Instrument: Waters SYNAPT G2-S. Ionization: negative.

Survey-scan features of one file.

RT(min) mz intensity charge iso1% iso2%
3.58 324.8629 5.2e2 - - -
3.58 145.9314 3.9e2 - - -
3.58 514.8919 3.3e2 - - -
3.59 332.8703 3.2e2 - - -
3.59 152.9810 4.0e2 - - -
3.59 544.7920 3.7e2 - - -
3.59 272.8841 3.2e2 - - -
3.60 158.9785 4.0e2 - - -
3.60 195.9049 3.3e2 - - -
3.60 292.8926 3.3e2 - - -
3.60 336.8584 5.1e2 - - -
3.61 444.8708 4.5e2 - - -
3.61 154.9599 3.9e2 - - -
3.62 544.7976 5.8e2 - - -
3.62 598.8491 3.5e2 - - -
3.62 376.8843 6.1e2 - - -
3.62 368.8912 3.5e2 - - -
3.63 472.8331 6.1e2 - - -
3.63 341.0149 3.7e2 - - -
3.63 230.9555 4.8e2 - - -
3.63 300.9023 3.7e2 - - -
3.63 294.8298 3.6e2 - - -
3.63 514.8962 3.2e2 - - -
3.64 612.7843 3.7e2 - - -
3.64 388.8748 3.6e2 - - -
3.64 262.8583 4.7e2 - - -
3.64 524.8464 3.8e2 - - -
3.65 148.9000 5.1e2 - - -
3.65 476.8099 7.3e2 - - -
3.65 154.9602 3.5e2 - - -
3.65 544.7929 3.3e2 - - -
3.66 384.9344 5.0e2 - - -
3.66 602.8288 3.5e2 - - -
3.66 598.8485 3.2e2 - - -
3.67 358.8764 4.8e2 - - -
3.67 207.9310 4.9e2 - - -
3.67 540.8209 3.2e2 - - -
3.67 392.8508 6.7e2 - - -
3.67 230.9550 4.4e2 - - -
3.67 308.8970 3.8e2 - - -
3.68 341.0114 3.3e2 - - -
3.68 520.9096 4.2e2 - - -
3.68 162.9823 3.9e2 - - -
3.70 241.9114 3.3e2 - - -
3.71 318.8924 4.2e2 - - -
3.71 332.8750 3.3e2 - - -
3.71 254.9275 4.2e2 - - -
3.72 476.7757 4.4e2 - - -
3.72 152.9790 4.0e2 - - -
3.75 452.9196 5.3e2 - - -
3.76 239.9028 4.7e2 - - -
3.76 446.9041 4.2e2 - - -
3.76 358.8743 4.1e2 - - -
3.76 452.9231 4.7e2 - - -
3.77 196.9206 4.6e2 - - -
3.78 460.8395 5.1e2 - - -
3.78 588.8932 3.2e2 - - -
3.78 196.9216 5.2e2 - - -
3.78 154.9596 3.4e2 - - -
3.79 300.9025 4.8e2 - - -
3.80 540.8194 5.2e2 - - -
3.80 388.8775 3.2e2 - - -
3.80 294.8870 3.6e2 - - -
3.82 368.8906 4.6e2 - - -
3.83 456.8600 5.1e2 - - -
3.84 524.8466 5.3e2 - - -
3.84 376.8882 3.2e2 - - -
3.84 514.8958 4.0e2 - - -
3.84 272.8837 3.9e2 - - -
3.84 410.8220 3.1e2 - - -
3.84 528.8210 4.0e2 - - -
3.84 420.8459 3.6e2 - - -
3.84 195.9080 3.5e2 - - -
3.85 230.9559 4.8e2 - - -
3.85 164.9283 3.3e2 - - -
3.88 534.8402 5.8e2 - - -
3.88 498.7900 3.4e2 - - -
3.89 273.0612 4.8e2 - - -
3.89 136.9836 4.3e2 - - -
3.90 456.8643 5.9e2 - - -
3.91 241.9117 3.8e2 - - -
3.91 308.8607 3.7e2 - - -
3.91 156.9555 3.3e2 - - -
3.91 472.8316 7.3e2 - - -
3.91 530.8618 3.8e2 - - -
3.91 376.8833 6.2e2 - - -
3.91 324.8629 5.8e2 - - -
3.91 341.8373 3.2e2 - - -
3.91 592.8335 3.2e2 - - -
3.92 294.8302 4.4e2 - - -
3.92 308.8631 5.8e2 - - -
3.92 392.8516 5.0e2 - - -
3.93 218.9825 4.0e2 - - -
3.93 612.7831 3.8e2 - - -
3.93 544.7965 6.3e2 - - -
3.93 444.8695 4.3e2 - - -
3.94 602.8268 4.7e2 - - -
3.94 358.8747 4.4e2 - - -
3.94 540.8195 4.1e2 - - -
3.94 476.7754 3.4e2 - - -
3.94 114.9893 3.4e2 - - -
3.94 184.9503 6.8e2 - - -
3.94 327.9062 3.4e2 - - -
3.95 357.0590 6.8e2 - - -
3.99 476.8079 6.5e2 - - -
3.99 336.8574 6.4e2 - - -
4.00 676.7925 3.2e2 - - -
4.00 148.9001 6.6e2 - - -
4.00 272.8813 4.5e2 - - -
4.01 207.9310 3.7e2 - - -
4.01 157.9304 3.3e2 - - -
4.01 376.8846 4.7e2 - - -
4.02 520.9083 4.5e2 - - -
4.02 226.9107 3.6e2 - - -
4.02 341.0126 4.7e2 - - -
4.03 408.8215 9.3e2 1 30 31
4.03 612.7881 3.7e2 - - -
4.04 289.8868 3.7e2 - - -
4.04 476.8087 6.5e2 - - -
4.05 514.8900 3.5e2 - - -
4.05 446.9041 4.8e2 - - -
4.05 388.8722 6.8e2 - - -
4.08 478.8082 3.5e2 - - -
4.08 498.7896 3.5e2 - - -
4.09 262.8579 6.3e2 - - -
4.09 188.9485 4.2e2 - - -
4.10 241.9120 3.9e2 - - -
4.10 352.9152 3.4e2 - - -
4.10 256.9551 7.3e2 - - -
4.10 154.9595 3.2e2 - - -
4.11 460.8338 4.2e2 - - -
4.11 156.9554 3.1e2 - - -
4.11 460.8371 5.6e2 - - -
4.11 230.9552 4.9e2 - - -
4.11 520.9075 4.0e2 - - -
4.11 218.9806 3.3e2 - - -
4.12 300.9035 3.8e2 - - -
4.12 318.8920 3.8e2 - - -
4.13 324.8624 5.5e2 - - -
4.14 272.8821 4.4e2 - - -
4.14 289.8845 3.1e2 - - -
4.14 331.0586 3.6e2 - - -
4.14 392.8493 4.8e2 - - -
4.14 612.7834 4.3e2 - - -
4.15 358.8733 4.9e2 - - -
4.15 294.8289 3.3e2 - - -
4.16 576.7322 3.2e2 - - -
4.16 308.8657 4.3e2 - - -
4.17 136.9840 4.1e2 - - -
4.17 145.9311 4.1e2 - - -
4.17 195.9093 3.2e2 - - -
4.17 218.9824 3.6e2 - - -
4.20 254.9265 4.7e2 - - -
4.20 144.9440 3.6e2 - - -
4.20 188.9336 3.4e2 - - -
4.20 384.8609 3.7e2 - - -
4.20 328.9036 3.7e2 - - -
4.20 368.8890 3.3e2 - - -
4.20 596.8105 3.3e2 - - -
4.21 329.0635 4.3e2 - - -
4.21 144.9595 3.7e2 - - -
4.21 530.8637 3.2e2 - - -
4.21 528.8238 5.6e2 - - -
4.22 175.9594 3.7e2 - - -
4.22 476.7729 3.7e2 - - -
4.22 308.8972 3.5e2 - - -
4.22 608.8085 3.2e2 - - -
4.23 196.9213 6.9e2 - - -
4.23 392.8529 4.4e2 - - -
4.23 476.8085 7.0e2 - - -
4.23 307.8553 3.5e2 - - -
4.24 456.8593 6.3e2 - - -
4.24 239.9022 5.3e2 - - -
4.25 524.8462 4.2e2 - - -
4.26 540.8195 5.9e2 - - -
4.26 446.9075 3.3e2 - - -
4.26 612.7833 5.7e2 - - -
4.26 368.8895 5.4e2 - - -
4.27 452.9209 6.0e2 - - -
4.27 184.9500 4.8e2 - - -
4.27 180.9226 3.2e2 - - -
4.27 444.8720 7.0e2 - - -
4.27 294.8292 3.8e2 - - -
4.28 528.8219 4.5e2 - - -
4.28 472.8314 6.6e2 - - -
4.28 184.9513 3.5e2 - - -
4.28 224.9128 4.6e2 - - -
4.28 289.8840 4.5e2 - - -
4.28 180.9005 3.2e2 - - -
4.29 476.7743 3.3e2 - - -
4.29 592.8324 3.2e2 - - -
4.29 608.8023 3.5e2 - - -
4.29 392.8524 6.3e2 - - -
4.29 566.7722 3.4e2 - - -
4.31 680.7738 3.2e2 - - -
4.32 148.9000 6.6e2 - - -
4.33 304.9133 7.3e2 - - -
4.33 164.9282 4.0e2 - - -
4.34 544.7951 5.0e2 - - -
4.34 230.9537 3.5e2 - - -
4.34 188.9327 3.4e2 - - -
4.34 476.7752 3.3e2 - - -
4.34 332.8682 3.3e2 - - -
4.35 524.8470 4.4e2 - - -
4.35 262.8557 3.9e2 - - -
4.35 318.8925 3.4e2 - - -
4.35 276.8961 3.4e2 - - -
4.35 324.8636 4.7e2 - - -
4.36 188.9497 4.3e2 - - -
4.36 308.8980 4.1e2 - - -
4.36 289.8847 3.8e2 - - -
4.36 145.9312 3.2e2 - - -
4.37 336.8577 6.9e2 - - -
4.37 228.9599 5.8e2 - - -
4.37 184.8769 5.5e2 - - -
4.37 462.8770 5.5e2 - - -
4.38 534.8405 9.2e2 - - -
4.38 157.0128 4.0e2 - - -
4.39 396.8910 3.3e2 - - -
4.39 238.9150 3.7e2 - - -
4.39 324.9241 3.6e2 - - -
4.40 262.8584 5.9e2 - - -
4.40 310.8597 3.4e2 - - -
4.42 300.9016 3.6e2 - - -
4.44 331.0606 4.9e2 - - -
4.44 602.8282 4.2e2 - - -
4.45 276.8956 3.7e2 - - -
4.45 89.0248 3.2e2 - - -
4.45 357.0586 7.6e2 - - -
4.45 460.8367 7.1e2 - - -
4.45 272.8830 4.7e2 - - -
4.45 175.9601 3.2e2 - - -
4.46 392.8496 6.7e2 - - -
4.46 244.8876 3.4e2 - - -
4.47 444.8713 5.8e2 - - -
4.48 540.8191 4.8e2 - - -
4.48 158.9783 3.5e2 - - -
4.49 329.0628 5.4e2 - - -
4.49 230.9560 4.8e2 - - -
4.49 318.8937 3.7e2 - - -
4.49 670.8160 3.6e2 - - -
4.49 530.8625 3.2e2 - - -
4.49 430.8596 3.2e2 - - -
4.49 524.8427 4.7e2 - - -
4.50 612.7819 4.8e2 - - -
4.50 446.9044 4.6e2 - - -
4.52 192.9289 3.4e2 - - -
4.53 368.8874 3.7e2 - - -
4.53 328.9028 3.3e2 - - -
4.53 188.9336 3.5e2 - - -
4.53 195.9052 3.5e2 - - -
4.54 210.9498 6.6e2 - - -
4.54 456.8601 6.2e2 - - -
4.55 336.8597 5.5e2 - - -
4.55 358.8738 6.9e2 - - -
4.55 232.9166 3.4e2 - - -
4.55 207.9309 3.4e2 - - -
4.55 290.8920 3.1e2 - - -
4.56 357.0582 6.3e2 - - -
4.56 368.8906 5.8e2 - - -
4.57 544.7931 5.1e2 - - -
4.57 332.8712 3.9e2 - - -
4.57 228.9606 3.9e2 - - -
4.57 512.8513 3.3e2 - - -
4.58 520.9078 4.2e2 - - -
4.58 318.8901 3.3e2 - - -
4.59 392.8504 6.0e2 - - -
4.60 598.8508 3.4e2 - - -
4.61 387.0237 3.3e2 - - -
4.61 276.8965 3.1e2 - - -
4.61 329.0636 4.9e2 - - -
4.62 241.9113 3.6e2 - - -
4.62 226.9120 3.2e2 - - -
4.63 300.9033 4.0e2 - - -
4.65 440.8879 3.2e2 - - -
4.66 530.8644 5.3e2 - - -
4.66 514.8904 5.8e2 - - -
4.66 213.0737 3.3e2 - - -
4.66 357.0577 6.2e2 - - -
4.66 196.8939 3.2e2 - - -
4.67 292.9850 3.3e2 - - -
4.67 188.9487 4.6e2 - - -
4.68 336.8599 4.8e2 - - -
4.68 400.8625 3.4e2 - - -
4.68 224.9130 4.9e2 - - -
4.68 332.8713 3.2e2 - - -
4.70 228.9607 4.4e2 - - -
4.70 224.8032 3.8e2 - - -
4.70 498.7892 3.4e2 - - -
4.71 145.0871 3.2e2 - - -
4.72 308.8975 4.4e2 - - -
4.72 452.9201 7.7e2 - - -
4.72 230.9555 3.2e2 - - -
4.73 388.8723 3.8e2 - - -
4.74 340.0056 6.3e2 - - -
4.74 524.8443 3.2e2 - - -
4.75 132.8680 6.0e2 - - -
4.75 456.8587 5.6e2 - - -
4.75 612.7825 5.0e2 - - -
4.75 332.8730 3.6e2 - - -
4.75 218.9815 3.2e2 - - -
4.75 224.9135 3.9e2 - - -
4.76 144.9590 4.3e2 - - -
4.76 274.0644 4.1e2 - - -
4.76 322.9123 3.3e2 - - -
4.76 195.9056 3.2e2 - - -
4.76 262.8571 4.1e2 - - -
4.78 340.8354 7.4e2 - - -
4.78 331.0583 3.7e2 - - -
4.78 392.8487 6.9e2 - - -
4.78 592.8319 4.2e2 - - -
4.78 184.8767 3.5e2 - - -
4.78 324.9234 3.2e2 - - -
4.79 328.9026 3.9e2 - - -
4.79 376.8837 4.8e2 - - -
4.79 158.9795 3.7e2 - - -
4.80 210.9490 5.4e2 - - -
4.80 602.8271 3.8e2 - - -
4.80 145.0871 4.8e2 - - -
4.81 239.9021 5.4e2 - - -
4.81 456.8618 4.0e2 - - -
4.82 520.9076 5.3e2 - - -
4.82 598.8504 4.1e2 - - -
4.82 274.0625 4.1e2 - - -
4.82 540.8156 4.1e2 - - -
4.82 680.7670 4.2e2 - - -
4.82 588.8939 3.6e2 - - -
4.82 612.7811 4.0e2 - - -
4.83 358.8727 5.2e2 - - -
4.83 358.8763 4.1e2 - - -
4.83 228.9600 3.7e2 - - -
4.83 157.0125 3.5e2 - - -
4.83 476.7762 3.4e2 - - -
4.83 241.9110 3.3e2 - - -
4.83 508.8723 3.3e2 - - -
4.84 195.9066 4.3e2 - - -
4.85 218.9822 3.5e2 - - -
4.85 308.8968 3.5e2 - - -
4.85 184.9504 5.2e2 - - -
4.89 136.8622 4.8e2 - - -
4.89 206.9743 3.2e2 - - -
4.89 336.8582 4.1e2 - - -
4.89 196.9208 5.7e2 - - -
4.90 188.9491 5.0e2 - - -
4.90 396.8898 4.1e2 - - -
4.90 238.9306 3.2e2 - - -
4.90 376.8846 5.3e2 - - -
4.92 395.8918 4.1e2 - - -
4.92 596.8117 3.6e2 - - -
4.92 137.0239 4.4e2 - - -
4.93 440.8858 3.2e2 - - -
4.93 292.9854 3.5e2 - - -
4.94 188.9494 4.4e2 - - -
4.94 300.9034 3.9e2 - - -
4.94 228.9606 3.3e2 - - -
4.95 164.9281 3.8e2 - - -
4.95 145.0868 3.7e2 - - -
4.95 376.8873 4.1e2 - - -
4.96 472.8315 5.4e2 - - -
4.96 192.9095 3.2e2 - - -
4.97 262.8580 4.2e2 - - -
4.97 407.0391 3.3e2 - - -
4.98 528.8243 4.2e2 - - -
4.99 588.8952 3.3e2 - - -
4.99 184.8768 4.3e2 - - -
4.99 582.8744 3.2e2 - - -
5.00 602.8275 5.9e2 - - -
5.01 328.9031 3.5e2 - - -
5.01 191.9321 3.3e2 - - -
5.02 456.8566 5.3e2 - - -
5.02 331.0588 4.7e2 - - -
5.02 182.9545 3.8e2 - - -
5.04 332.8713 4.1e2 - - -
5.04 295.0085 3.6e2 - - -
5.05 514.8909 5.4e2 - - -
5.05 582.8768 3.4e2 - - -
5.06 188.9486 4.7e2 - - -
5.06 324.8624 4.8e2 - - -
5.06 224.9117 4.2e2 - - -
5.06 255.0490 3.2e2 - - -
5.06 528.8243 5.8e2 - - -
5.06 210.9494 5.6e2 - - -
5.07 444.8713 4.8e2 - - -
5.07 357.0577 7.7e2 - - -
5.07 507.1466 4.2e2 1 39 -
5.08 239.9031 4.7e2 - - -
5.08 430.8365 4.0e2 - - -
5.08 452.9203 7.2e2 - - -
5.08 392.8493 4.4e2 - - -
5.08 388.8736 3.7e2 - - -
5.08 612.7815 3.6e2 - - -
5.09 308.8987 3.7e2 - - -
5.09 308.8635 3.4e2 - - -
5.11 145.0872 5.3e2 - - -
5.11 530.8623 4.2e2 - - -
5.13 452.9231 7.3e2 - - -
5.13 154.9600 3.5e2 - - -
5.13 582.8815 3.8e2 - - -
5.13 448.9737 3.2e2 - - -
5.14 524.8463 3.4e2 - - -
